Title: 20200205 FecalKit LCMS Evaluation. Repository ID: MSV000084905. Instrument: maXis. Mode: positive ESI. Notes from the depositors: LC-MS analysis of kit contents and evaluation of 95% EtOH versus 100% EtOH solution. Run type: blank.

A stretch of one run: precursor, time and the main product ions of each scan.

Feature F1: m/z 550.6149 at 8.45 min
(206.0736, 19) (207.0903, 20) (207.8887, 19) (226.0275, 19) (249.0931, 20)
(292.9146, 20) (298.3321, 100) (299.3336, 25) (309.1229, 20) (309.1637, 19)
(313.0678, 19) (337.1573, 21) (373.2222, 24) (373.9054, 20)

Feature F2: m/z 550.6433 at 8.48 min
(95.0548, 38) (118.0278, 56) (123.0909, 46) (165.0305, 54) (213.0727, 48)
(231.0006, 42) (253.0937, 64) (293.1345, 46) (298.3323, 100) (337.1487, 40)
(355.9676, 37) (382.9474, 40) (427.0274, 39) (548.5012, 42)

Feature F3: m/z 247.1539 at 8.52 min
(107.0332, 1) (107.9401, 5) (124.0621, 100) (125.0646, 9) (148.0637, 11)
(165.0915, 4) (171.0793, 1) (189.0972, 2) (190.0740, 1) (203.0117, 1)
(206.1211, 5) (229.0822, 1) (230.1283, 2) (247.1527, 22)

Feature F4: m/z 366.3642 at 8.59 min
(80.9168, 24) (181.0627, 17) (191.0022, 7) (196.8469, 11) (210.1019, 7)
(223.0767, 12) (233.0741, 7) (277.0881, 8) (284.2841, 26) (285.2837, 11)
(293.1227, 7) (307.1444, 9) (332.3466, 7) (366.3671, 100)

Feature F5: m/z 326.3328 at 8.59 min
(90.9471, 7) (99.0145, 9) (101.0310, 8) (111.0571, 7) (123.0134, 7)
(140.0249, 9) (165.0297, 7) (182.0757, 7) (200.9377, 7) (248.9460, 7)
(284.3171, 7) (291.1737, 8) (324.2104, 7) (326.3320, 100)

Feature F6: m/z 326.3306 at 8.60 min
(90.9493, 6) (105.0448, 7) (136.0832, 5) (137.0311, 7) (145.0064, 7)
(162.9681, 7) (170.1391, 6) (177.0721, 6) (215.8733, 7) (237.0891, 6)
(253.0881, 7) (261.8760, 7) (324.3185, 5) (326.3319, 100)

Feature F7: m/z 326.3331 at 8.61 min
(90.9468, 7) (113.1064, 4) (123.0153, 5) (123.0530, 4) (151.1214, 4)
(153.0319, 4) (181.0267, 6) (245.8577, 4) (253.1186, 4) (284.2811, 4)
(309.2022, 4) (310.2097, 4) (324.3193, 6) (326.3307, 100)

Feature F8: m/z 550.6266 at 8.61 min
(89.0315, 4) (123.0189, 5) (123.0869, 5) (203.0399, 4) (298.3356, 15)
(335.1316, 4) (355.0766, 4) (358.7682, 4) (377.2848, 5) (417.2074, 5)
(511.0353, 4) (547.4310, 7) (547.4747, 5) (550.6252, 100)

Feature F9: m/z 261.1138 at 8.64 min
(109.0731, 8) (124.0619, 9) (142.8768, 7) (149.1083, 12) (175.0123, 7)
(184.8662, 8) (198.9750, 6) (202.0986, 9) (220.1136, 11) (220.1503, 6)
(259.0998, 8) (259.2346, 6) (261.1167, 100)

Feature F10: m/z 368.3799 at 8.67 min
(80.9167, 13) (82.9148, 8) (97.0352, 7) (109.0811, 6) (121.0777, 8)
(123.0149, 11) (177.0690, 8) (181.0648, 6) (200.1833, 11) (237.0930, 8)
(247.0630, 6) (284.9975, 8) (366.3694, 26) (368.3819, 100)

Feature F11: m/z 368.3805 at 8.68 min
(95.0553, 11) (123.0182, 12) (123.0539, 8) (135.0887, 6) (139.0922, 6)
(153.0347, 6) (181.0633, 8) (198.8409, 7) (203.0887, 6) (221.0980, 8)
(284.2919, 6) (293.1308, 6) (366.3658, 7) (368.3821, 100)

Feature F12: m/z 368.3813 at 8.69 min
(80.9165, 15) (82.9138, 12) (114.0681, 10) (123.0162, 11) (138.0334, 8)
(151.0837, 8) (201.1879, 7) (209.0574, 7) (237.0942, 13) (267.0959, 9)
(309.1164, 9) (366.1160, 11) (366.3725, 15) (368.3775, 100)

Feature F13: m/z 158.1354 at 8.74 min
(90.9467, 34) (102.0638, 9) (116.0832, 6) (158.1334, 100)

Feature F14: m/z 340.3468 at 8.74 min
(83.0557, 8) (95.0566, 7) (97.0727, 13) (100.0469, 5) (109.0753, 7)
(111.0898, 9) (121.0741, 5) (128.0800, 6) (163.1266, 5) (303.2947, 12)
(321.3074, 22) (322.3072, 6) (338.3329, 100) (340.3446, 28)

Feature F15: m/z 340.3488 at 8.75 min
(83.0552, 6) (95.0573, 6) (97.0715, 7) (109.0727, 5) (111.0918, 4)
(114.0642, 4) (135.0933, 9) (282.2633, 4) (303.2954, 6) (304.2986, 5)
(321.3050, 25) (322.3101, 7) (338.3340, 100) (340.3480, 42)

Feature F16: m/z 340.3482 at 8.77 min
(83.0557, 9) (97.0357, 6) (97.0717, 6) (109.0747, 5) (121.0754, 6)
(123.0902, 5) (129.0862, 4) (153.1060, 4) (184.1513, 5) (303.2922, 7)
(321.3042, 16) (322.3065, 6) (338.3322, 100) (340.3486, 99)

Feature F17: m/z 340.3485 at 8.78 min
(83.0546, 3) (85.0710, 2) (95.0571, 4) (97.0725, 6) (109.0740, 2)
(111.0911, 3) (114.0652, 3) (128.0803, 4) (149.1120, 3) (303.2954, 7)
(321.3046, 11) (322.3150, 4) (338.3339, 49) (340.3484, 100)

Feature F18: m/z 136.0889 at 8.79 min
(96.9073, 6) (107.0224, 5) (120.0519, 6) (121.0595, 7) (136.0888, 100)

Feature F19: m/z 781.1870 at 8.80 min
(97.0377, 13) (107.9405, 19) (163.0504, 20) (223.1722, 14) (255.1046, 16)
(284.9973, 13) (288.8824, 12) (309.1184, 12) (357.0629, 14) (391.1362, 13)
(405.7389, 12) (777.9925, 11) (779.4068, 12) (781.1917, 100)

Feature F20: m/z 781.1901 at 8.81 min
(81.0392, 7) (107.9435, 8) (169.0370, 6) (284.8081, 6) (321.1230, 6)
(371.0965, 8) (372.0922, 9) (373.0942, 6) (471.2157, 6) (533.3769, 7)
(561.4614, 6) (778.5607, 7) (779.5810, 10) (781.1921, 100)

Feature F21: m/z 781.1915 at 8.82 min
(80.9156, 4) (124.0616, 4) (145.0179, 2) (223.0512, 4) (283.0407, 4)
(341.0065, 3) (355.0591, 3) (357.2047, 3) (362.0634, 3) (374.0881, 3)
(445.8927, 3) (446.1245, 3) (765.5057, 3) (781.1906, 100)

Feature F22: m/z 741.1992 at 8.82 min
(147.0387, 21) (207.0130, 15) (281.0373, 100) (284.9919, 14) (299.0498, 98)
(341.0065, 17) (344.9698, 14) (355.0659, 29) (359.0205, 32) (415.0373, 17)
(429.0828, 28) (504.1021, 21) (505.1146, 16) (739.4265, 15)

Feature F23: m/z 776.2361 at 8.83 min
(184.8736, 20) (208.0160, 18) (223.0483, 48) (266.9868, 46) (281.0402, 55)
(297.0708, 25) (297.1284, 18) (299.0471, 21) (341.0040, 16) (355.0631, 39)
(359.0136, 16) (371.0932, 100) (372.0934, 25) (445.1089, 28)

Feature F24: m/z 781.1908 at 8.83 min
(99.0140, 1) (207.0107, 1) (223.0464, 2) (266.9841, 2) (281.0362, 2)
(341.0093, 2) (355.0539, 1) (357.0635, 3) (371.0890, 1) (373.0919, 3)
(374.0869, 2) (430.0886, 3) (779.5526, 2) (781.1924, 100)

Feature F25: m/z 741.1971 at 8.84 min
(147.0411, 37) (221.0660, 31) (239.0798, 37) (265.0052, 24) (281.0387, 100)
(285.0008, 25) (299.0499, 75) (300.0521, 41) (341.0068, 49) (415.0326, 33)
(429.0803, 33) (503.1018, 58) (504.1089, 34) (505.0990, 25)

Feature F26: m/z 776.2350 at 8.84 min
(207.0173, 28) (223.0516, 30) (266.9845, 50) (281.0377, 88) (284.9965, 30)
(299.0490, 57) (341.0077, 36) (355.0608, 100) (356.0577, 41) (359.0239, 37)
(371.0907, 96) (372.0940, 32) (429.0870, 34) (445.1136, 37)

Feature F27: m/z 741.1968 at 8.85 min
(147.0450, 17) (239.0809, 28) (281.0396, 52) (282.0494, 18) (299.0502, 100)
(300.0516, 14) (355.0596, 20) (359.0242, 31) (415.0266, 21) (429.0819, 44)
(431.0776, 14) (503.1043, 48) (504.1049, 29) (505.1050, 32)

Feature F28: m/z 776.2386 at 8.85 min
(149.0243, 33) (207.0163, 33) (223.0484, 33) (266.9839, 21) (281.0362, 34)
(282.0395, 24) (342.0079, 20) (355.0607, 47) (356.0645, 19) (359.0187, 19)
(371.0938, 100) (430.0829, 20) (445.1118, 28) (503.1014, 18)

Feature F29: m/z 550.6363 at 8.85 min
(151.1290, 3) (177.0736, 2) (206.8793, 3) (240.9757, 2) (277.1219, 2)
(283.1218, 3) (293.1325, 3) (298.3359, 12) (299.3357, 4) (325.1884, 2)
(466.3365, 3) (547.2856, 3) (547.3931, 5) (550.6295, 100)

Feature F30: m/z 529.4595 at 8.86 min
(80.9173, 26) (113.0366, 9) (172.0480, 10) (226.0571, 8) (239.1111, 10)
(247.1499, 10) (263.0688, 9) (299.1376, 8) (317.9077, 10) (402.1559, 9)
(503.3128, 8) (526.2905, 9) (527.4424, 10) (529.4521, 100)

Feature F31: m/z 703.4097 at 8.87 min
(107.9387, 10) (125.0378, 7) (242.8375, 10) (360.3288, 7) (362.9320, 8)
(377.1489, 10) (615.3936, 7) (671.3893, 19) (672.3881, 16) (673.3823, 9)
(685.4003, 11) (700.4050, 8) (701.5489, 9) (703.4094, 100)

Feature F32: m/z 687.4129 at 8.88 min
(191.0112, 3) (203.1626, 3) (244.1480, 4) (367.1612, 4) (369.1815, 5)
(370.3135, 3) (375.4109, 5) (386.1754, 4) (518.9883, 4) (587.2426, 4)
(685.4371, 16) (685.5364, 4) (685.8266, 4) (687.4156, 100)

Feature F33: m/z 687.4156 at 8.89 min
(102.9876, 3) (190.8850, 8) (212.0501, 3) (304.8809, 2) (381.1586, 2)
(383.2455, 3) (442.2253, 3) (450.8773, 2) (517.0132, 3) (684.4999, 3)
(685.3330, 5) (685.4373, 13) (685.5739, 2) (687.4148, 100)

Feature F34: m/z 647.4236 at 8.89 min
(165.0336, 17) (239.0769, 12) (252.1588, 13) (291.1494, 17) (314.0294, 12)
(350.7974, 12) (367.1673, 13) (423.1698, 12) (536.2914, 15) (559.5391, 17)
(587.5385, 12) (606.4490, 11) (645.5092, 13) (647.4223, 100)

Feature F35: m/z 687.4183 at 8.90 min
(80.9171, 4) (190.8843, 4) (216.9084, 4) (258.0934, 4) (267.1078, 4)
(269.0642, 3) (321.1546, 3) (327.1413, 4) (341.9084, 3) (685.3411, 4)
(685.3807, 3) (685.4404, 9) (685.5197, 5) (687.4161, 100)

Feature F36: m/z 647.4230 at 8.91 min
(123.0190, 16) (256.8161, 16) (275.1167, 18) (343.1642, 20) (377.0649, 16)
(479.2445, 28) (482.2272, 16) (535.3054, 18) (580.9528, 16) (644.4670, 17)
(645.3083, 17) (645.4597, 24) (645.5110, 25) (647.4243, 100)

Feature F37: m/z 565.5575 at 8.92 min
(124.9956, 15) (169.9118, 16) (181.0628, 15) (267.1201, 14) (282.2661, 95)
(283.2731, 29) (293.1233, 19) (309.3124, 20) (310.2993, 100) (311.2995, 17)
(367.1927, 15) (462.6900, 14) (509.2141, 15) (565.5641, 78)

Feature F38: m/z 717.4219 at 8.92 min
(80.9176, 13) (123.0153, 19) (124.0614, 11) (184.8691, 12) (232.9045, 13)
(392.2247, 11) (409.2096, 12) (463.1728, 12) (515.2427, 13) (669.4112, 40)
(670.4198, 46) (702.4134, 12) (714.6014, 12) (717.4234, 100)

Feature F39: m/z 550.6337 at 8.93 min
(121.0361, 3) (123.0154, 4) (124.9979, 2) (176.0904, 2) (237.0960, 3)
(298.3363, 10) (325.1906, 2) (393.8371, 4) (401.3320, 3) (423.1088, 2)
(437.2043, 3) (441.2004, 2) (548.6149, 3) (550.6263, 100)

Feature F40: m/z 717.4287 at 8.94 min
(427.2233, 9) (433.3286, 7) (448.1244, 8) (478.0919, 9) (497.2904, 10)
(643.0305, 8) (669.3968, 24) (670.4199, 38) (689.4271, 10) (703.4095, 10)
(714.6954, 8) (715.3863, 14) (715.5544, 13) (717.4281, 100)

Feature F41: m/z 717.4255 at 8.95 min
(140.8820, 13) (150.0425, 12) (156.9310, 12) (206.8756, 14) (353.8888, 12)
(572.2900, 18) (580.3258, 15) (600.3094, 13) (669.4087, 22) (670.4049, 32)
(702.3876, 13) (714.3734, 25) (715.5801, 14) (717.4238, 100)

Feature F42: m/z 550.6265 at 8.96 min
(80.9186, 2) (122.9137, 2) (163.9818, 3) (195.0798, 4) (237.0470, 2)
(241.0616, 2) (253.0865, 2) (266.9934, 3) (298.3371, 20) (299.3332, 3)
(353.0998, 3) (431.3796, 2) (461.3614, 3) (550.6272, 100)

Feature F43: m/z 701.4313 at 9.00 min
(249.0930, 13) (250.1582, 11) (316.8336, 9) (347.1323, 9) (355.0533, 11)
(535.3129, 10) (559.9641, 9) (630.4703, 9) (698.4263, 14) (698.5605, 9)
(698.9953, 9) (699.5310, 12) (699.6584, 21) (701.4359, 100)

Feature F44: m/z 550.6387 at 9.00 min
(101.0315, 17) (123.0187, 22) (193.0730, 22) (204.9717, 17) (216.9031, 18)
(223.0786, 19) (285.8224, 19) (286.8115, 17) (298.3358, 100) (299.3466, 25)
(323.1434, 20) (347.1310, 18) (383.1449, 17) (513.8883, 18)

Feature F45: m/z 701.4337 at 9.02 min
(123.0542, 2) (173.9917, 2) (178.9058, 2) (181.0620, 3) (184.8708, 3)
(258.8685, 2) (265.0912, 2) (267.1031, 3) (364.7769, 2) (369.1760, 3)
(406.2953, 2) (465.2209, 2) (698.6695, 3) (701.4338, 100)

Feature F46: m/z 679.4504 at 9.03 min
(184.8674, 16) (327.0771, 19) (354.9376, 14) (381.1177, 18) (383.1238, 26)
(428.2341, 16) (437.1881, 29) (493.2460, 27) (512.2523, 16) (623.4003, 18)
(661.4467, 25) (677.3079, 16) (677.3497, 21) (679.4532, 100)

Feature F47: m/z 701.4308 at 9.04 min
(80.9170, 5) (183.0443, 3) (225.0939, 4) (277.1364, 3) (299.1081, 3)
(323.1291, 3) (335.1725, 5) (404.3480, 3) (422.9473, 2) (460.2097, 2)
(569.2770, 3) (594.5907, 3) (698.4887, 3) (701.4307, 100)

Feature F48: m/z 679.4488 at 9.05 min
(184.8663, 34) (249.0908, 17) (327.0724, 20) (347.1715, 15) (381.1184, 18)
(437.2057, 19) (439.1908, 20) (493.2539, 39) (495.2683, 15) (511.2718, 23)
(549.3132, 15) (623.4023, 31) (677.4940, 21) (679.4492, 100)

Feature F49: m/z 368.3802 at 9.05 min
(79.0233, 15) (80.9171, 31) (82.9137, 23) (182.1415, 18) (187.0902, 15)
(223.0798, 24) (250.1038, 17) (256.2527, 16) (269.0831, 16) (295.1234, 23)
(312.3158, 17) (366.1548, 17) (366.3730, 30) (368.3813, 100)

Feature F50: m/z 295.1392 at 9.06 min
(123.0156, 7) (123.0541, 6) (125.9988, 6) (140.0091, 6) (177.0683, 14)
(179.0864, 8) (195.0766, 11) (235.1185, 10) (237.0949, 13) (254.2644, 6)
(261.2042, 6) (293.1226, 19) (293.2099, 11) (295.1404, 100)

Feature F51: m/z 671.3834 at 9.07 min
(82.9145, 4) (186.7862, 5) (190.8868, 4) (213.9756, 5) (221.0233, 4)
(225.0295, 4) (292.1328, 5) (362.3069, 5) (382.9679, 4) (401.2185, 6)
(424.2424, 5) (481.2034, 4) (533.3217, 4) (671.3857, 100)

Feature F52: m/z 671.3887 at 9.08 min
(90.9484, 5) (123.0169, 4) (262.1023, 5) (284.7974, 5) (339.1279, 5)
(352.7879, 5) (443.3746, 5) (497.7827, 5) (501.2653, 4) (669.3129, 5)
(669.3536, 5) (669.4750, 7) (669.5591, 5) (671.3855, 100)

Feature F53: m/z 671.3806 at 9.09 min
(184.8739, 8) (237.0372, 7) (237.1054, 8) (251.1112, 8) (265.0884, 11)
(311.1193, 8) (318.9459, 7) (325.9951, 8) (337.1436, 6) (340.0320, 7)
(379.1657, 12) (669.3865, 7) (669.4638, 7) (671.3845, 100)

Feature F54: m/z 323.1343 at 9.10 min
(81.0413, 11) (95.0561, 10) (97.0376, 12) (124.0662, 10) (153.0279, 13)
(197.0890, 10) (201.0621, 13) (225.1420, 12) (267.0818, 14) (267.1193, 14)
(321.1411, 12) (321.1740, 12) (321.3052, 15) (323.1361, 100)

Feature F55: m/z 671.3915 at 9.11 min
(82.9147, 18) (90.9442, 22) (178.0742, 11) (184.8681, 12) (191.0071, 11)
(209.0612, 11) (235.0781, 16) (271.1174, 12) (314.1423, 12) (355.1920, 13)
(407.2571, 12) (668.5890, 11) (669.3335, 16) (671.3890, 100)

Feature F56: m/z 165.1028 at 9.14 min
(80.9192, 48) (83.0299, 51) (84.0115, 16) (84.0313, 26) (121.0412, 27)
(123.0429, 14) (124.0633, 59) (125.0493, 43) (137.0765, 24) (148.0627, 100)
(163.1452, 45)

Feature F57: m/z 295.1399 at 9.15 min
(90.9467, 33) (123.0138, 26) (133.0844, 13) (158.9442, 31) (179.0565, 21)
(209.0598, 13) (221.0958, 17) (226.9392, 13) (237.0923, 46) (259.0800, 11)
(274.0962, 11) (293.1640, 29) (293.1986, 11) (295.1407, 100)

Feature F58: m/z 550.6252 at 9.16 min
(125.9245, 2) (159.0893, 2) (223.8624, 2) (298.3336, 6) (299.3416, 2)
(383.1829, 2) (408.1965, 2) (435.1927, 2) (487.3396, 2) (505.1892, 2)
(547.3743, 2) (547.4897, 2) (548.6009, 2) (550.6275, 100)

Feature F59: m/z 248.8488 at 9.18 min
(80.9175, 11) (82.9173, 1) (120.9393, 2) (124.0620, 100) (124.8578, 2)
(125.0640, 11) (148.0643, 5) (149.0688, 2) (165.0923, 8) (166.0903, 2)
(189.0979, 2) (190.0982, 2) (230.1240, 2) (247.1554, 6)

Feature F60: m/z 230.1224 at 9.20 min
(96.0614, 7) (107.0379, 5) (124.0609, 15) (148.0641, 19) (149.0485, 9)
(184.8654, 6) (190.0944, 13) (211.0814, 8) (230.1234, 100)

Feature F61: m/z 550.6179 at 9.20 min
(80.9158, 48) (90.9494, 20) (115.0470, 15) (123.0166, 20) (181.0585, 15)
(191.0074, 22) (197.0604, 16) (279.0840, 19) (298.3312, 100) (299.3398, 25)
(311.1360, 19) (403.2052, 15) (547.5095, 16) (548.6224, 16)

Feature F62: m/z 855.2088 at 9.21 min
(165.0307, 11) (297.0888, 14) (309.0263, 10) (320.9337, 11) (341.0087, 12)
(353.1141, 12) (367.1740, 12) (371.0918, 11) (427.2242, 13) (431.0934, 11)
(689.3317, 13) (782.8940, 12) (851.6784, 11) (855.2110, 100)

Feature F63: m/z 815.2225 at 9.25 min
(80.9179, 19) (149.0207, 19) (239.0818, 20) (250.9514, 20) (266.9837, 29)
(299.0596, 23) (326.9643, 23) (341.0076, 25) (355.0596, 100) (356.0615, 29)
(357.0575, 23) (359.0207, 36) (430.0845, 19) (483.2534, 24)

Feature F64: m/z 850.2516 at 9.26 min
(207.0152, 29) (223.0489, 29) (265.0069, 24) (266.9854, 28) (297.0756, 22)
(301.0482, 22) (341.0103, 28) (353.1451, 20) (355.0622, 100) (356.0619, 28)
(357.0574, 26) (371.0896, 65) (374.0933, 24) (445.1163, 37)

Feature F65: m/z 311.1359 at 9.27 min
(80.9174, 12) (82.9138, 11) (85.0711, 11) (97.0710, 10) (123.0176, 34)
(137.0352, 21) (169.0271, 10) (181.0657, 21) (253.1302, 13) (275.2629, 11)
(309.1202, 61) (309.1563, 30) (309.1924, 19) (311.1368, 100)

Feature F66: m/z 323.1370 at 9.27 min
(121.0729, 10) (123.0121, 10) (139.0508, 10) (153.1451, 9) (159.1037, 9)
(191.0890, 13) (193.0599, 11) (250.1751, 13) (251.1490, 10) (263.1221, 12)
(305.1613, 10) (321.1238, 15) (321.1952, 26) (323.1375, 100)

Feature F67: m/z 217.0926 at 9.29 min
(80.9166, 15) (82.9144, 8) (90.9478, 13) (130.9817, 8) (137.0718, 3)
(152.1224, 6) (157.0042, 5) (159.0947, 6) (160.9863, 6) (172.0163, 4)
(176.9381, 6) (215.1165, 6) (217.0907, 100)

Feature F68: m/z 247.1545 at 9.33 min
(80.9159, 3) (124.0622, 100) (125.0642, 13) (148.0643, 3) (165.0898, 3)
(189.0938, 4) (191.0144, 2) (206.1202, 7) (230.1295, 1) (247.1530, 19)

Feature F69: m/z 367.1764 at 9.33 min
(80.9176, 30) (123.0181, 35) (123.0574, 23) (137.0309, 25) (179.0458, 24)
(191.0505, 27) (198.8446, 24) (223.0785, 33) (235.1124, 21) (237.0937, 61)
(285.7967, 25) (350.2139, 21) (365.1278, 37) (365.1842, 100)

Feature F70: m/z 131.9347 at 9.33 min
(86.0637, 8) (103.9288, 9) (113.9945, 5) (121.9402, 100) (122.9469, 5)
(123.9457, 6) (131.9362, 38)

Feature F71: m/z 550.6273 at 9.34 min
(193.1008, 1) (195.0772, 1) (209.0611, 2) (222.1098, 1) (249.0569, 1)
(274.9479, 1) (277.1303, 2) (298.3366, 12) (299.3395, 3) (323.0913, 3)
(335.1595, 2) (345.1939, 1) (384.9729, 1) (550.6272, 100)

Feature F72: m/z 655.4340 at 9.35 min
(90.9460, 16) (123.0148, 15) (145.0447, 14) (155.0495, 15) (174.0356, 21)
(237.0990, 19) (253.1098, 16) (275.0851, 14) (311.0913, 15) (444.2672, 15)
(445.2658, 43) (446.2658, 22) (653.3304, 47) (655.4357, 100)

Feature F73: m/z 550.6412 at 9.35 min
(80.9176, 10) (191.0879, 10) (193.0671, 9) (197.0618, 10) (221.0816, 10)
(269.1240, 10) (297.3227, 13) (298.3365, 100) (299.3398, 18) (301.1237, 13)
(322.1421, 14) (323.1326, 11) (421.1083, 11) (486.1302, 12)

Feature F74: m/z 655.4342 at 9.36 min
(236.1257, 9) (267.1138, 9) (267.9706, 9) (321.1571, 10) (327.1180, 10)
(365.1407, 10) (369.1758, 13) (445.2665, 20) (446.2709, 18) (460.2898, 26)
(491.1958, 9) (514.9872, 9) (653.3611, 15) (655.4356, 100)

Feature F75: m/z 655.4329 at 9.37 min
(80.9162, 4) (216.9052, 7) (266.8531, 4) (279.1171, 3) (369.1934, 4)
(417.2383, 4) (445.2673, 16) (446.2679, 6) (460.2909, 22) (460.3604, 4)
(461.2919, 5) (540.2842, 4) (653.3347, 4) (655.4338, 100)

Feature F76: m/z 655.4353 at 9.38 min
(197.0652, 3) (209.0592, 5) (237.0967, 2) (255.1116, 4) (417.2200, 4)
(428.9750, 3) (443.2772, 3) (445.2650, 22) (446.2723, 9) (460.2894, 24)
(461.2900, 10) (653.3455, 8) (653.4980, 3) (655.4361, 100)

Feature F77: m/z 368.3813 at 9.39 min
(80.9177, 10) (82.9126, 9) (88.0481, 7) (101.0676, 8) (137.0311, 18)
(153.1038, 8) (209.1760, 7) (221.0979, 9) (237.0962, 8) (327.0242, 12)
(341.0913, 7) (366.2219, 8) (366.3644, 15) (368.3854, 100)

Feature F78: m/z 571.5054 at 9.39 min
(109.0741, 12) (221.1449, 17) (235.0046, 13) (253.1255, 13) (283.1007, 15)
(294.1318, 12) (313.1489, 25) (314.1558, 12) (327.1334, 13) (385.1855, 22)
(420.2419, 14) (489.2322, 17) (569.3051, 27) (571.5090, 100)

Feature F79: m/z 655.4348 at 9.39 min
(223.0784, 7) (253.1284, 5) (318.8459, 5) (369.1729, 5) (395.1585, 4)
(417.2368, 8) (443.2837, 5) (445.2648, 15) (460.2872, 21) (461.2942, 8)
(462.2849, 6) (652.3859, 5) (653.3516, 4) (655.4357, 100)

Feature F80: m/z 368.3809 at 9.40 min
(80.9180, 25) (82.9150, 20) (137.0323, 10) (173.9949, 6) (179.0500, 9)
(181.0627, 7) (183.0465, 7) (209.0571, 6) (222.0445, 6) (237.0932, 15)
(307.1603, 8) (322.8990, 7) (366.3665, 15) (368.3817, 100)

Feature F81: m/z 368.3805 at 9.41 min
(80.9178, 6) (121.0742, 5) (123.0174, 7) (132.9622, 5) (181.0540, 5)
(197.0592, 5) (210.0717, 5) (237.0925, 5) (239.0749, 6) (253.0885, 7)
(311.1099, 7) (327.2291, 5) (366.3672, 6) (368.3801, 100)

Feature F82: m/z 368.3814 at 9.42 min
(80.9132, 23) (95.0175, 10) (123.0158, 33) (127.0531, 13) (181.0644, 16)
(197.0644, 13) (210.8735, 11) (213.1183, 13) (223.0755, 11) (237.0969, 23)
(295.1401, 11) (308.1854, 13) (330.1636, 12) (368.3827, 100)

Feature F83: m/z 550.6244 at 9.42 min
(80.9159, 2) (137.0785, 2) (156.9996, 2) (181.0647, 4) (197.0619, 3)
(233.1014, 2) (235.1113, 3) (298.3333, 13) (299.3363, 4) (321.0275, 2)
(413.1812, 2) (465.2362, 2) (531.5099, 2) (550.6285, 100)

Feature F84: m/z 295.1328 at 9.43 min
(80.9179, 66) (97.0725, 42) (123.0156, 100) (125.1027, 43) (163.0577, 58)
(163.0911, 41) (165.0280, 40) (169.0210, 40) (177.0635, 66) (207.0801, 58)
(221.1069, 87) (237.0947, 64) (277.2123, 53) (293.1482, 69)

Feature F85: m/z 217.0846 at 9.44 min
(80.9179, 31) (82.9129, 3) (90.9482, 8) (119.0597, 5) (133.0358, 4)
(133.9066, 4) (148.0887, 3) (148.9126, 4) (151.9204, 4) (175.0779, 4)
(176.9721, 5) (188.0905, 5) (198.1288, 4) (217.0881, 100)

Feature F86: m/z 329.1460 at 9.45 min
(90.9486, 15) (100.9949, 7) (123.0151, 10) (137.0358, 7) (152.0616, 6)
(163.0275, 8) (183.0484, 8) (197.0995, 10) (255.1063, 16) (271.1469, 7)
(327.1268, 19) (327.1619, 11) (327.2464, 9) (329.1472, 100)

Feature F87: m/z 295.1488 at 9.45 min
(82.9151, 38) (90.9477, 94) (123.0545, 29) (141.0716, 33) (158.9447, 100)
(159.0985, 34) (177.0706, 49) (179.0504, 50) (181.0649, 67) (226.9311, 52)
(235.1164, 45) (238.1246, 29) (293.1120, 28) (293.1631, 50)

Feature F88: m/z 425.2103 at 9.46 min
(80.9163, 12) (109.0749, 16) (137.0331, 15) (165.0304, 18) (181.0632, 16)
(190.8912, 17) (211.0758, 12) (237.0950, 19) (353.1442, 11) (363.1631, 24)
(423.1962, 34) (423.2221, 24) (423.3087, 11) (425.2053, 100)

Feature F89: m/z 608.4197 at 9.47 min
(80.9157, 15) (82.9132, 13) (97.0731, 9) (138.8449, 8) (164.9890, 8)
(193.0654, 24) (260.9120, 8) (271.1046, 8) (279.1462, 8) (337.1791, 11)
(339.1363, 8) (605.3973, 21) (606.4407, 12) (608.4197, 100)

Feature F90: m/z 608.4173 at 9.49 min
(156.9693, 4) (158.9477, 5) (163.1329, 6) (193.0607, 10) (205.0233, 6)
(237.0987, 5) (238.0656, 5) (275.9272, 4) (381.1653, 4) (435.1898, 4)
(605.3510, 4) (606.4186, 6) (606.7015, 7) (608.4146, 100)

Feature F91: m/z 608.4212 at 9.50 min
(80.9181, 9) (174.9786, 6) (178.1159, 5) (209.0721, 7) (237.0962, 9)
(351.1695, 9) (367.2041, 5) (371.1630, 6) (381.2852, 7) (553.2653, 6)
(605.3040, 12) (606.5352, 5) (606.6822, 5) (608.4231, 100)
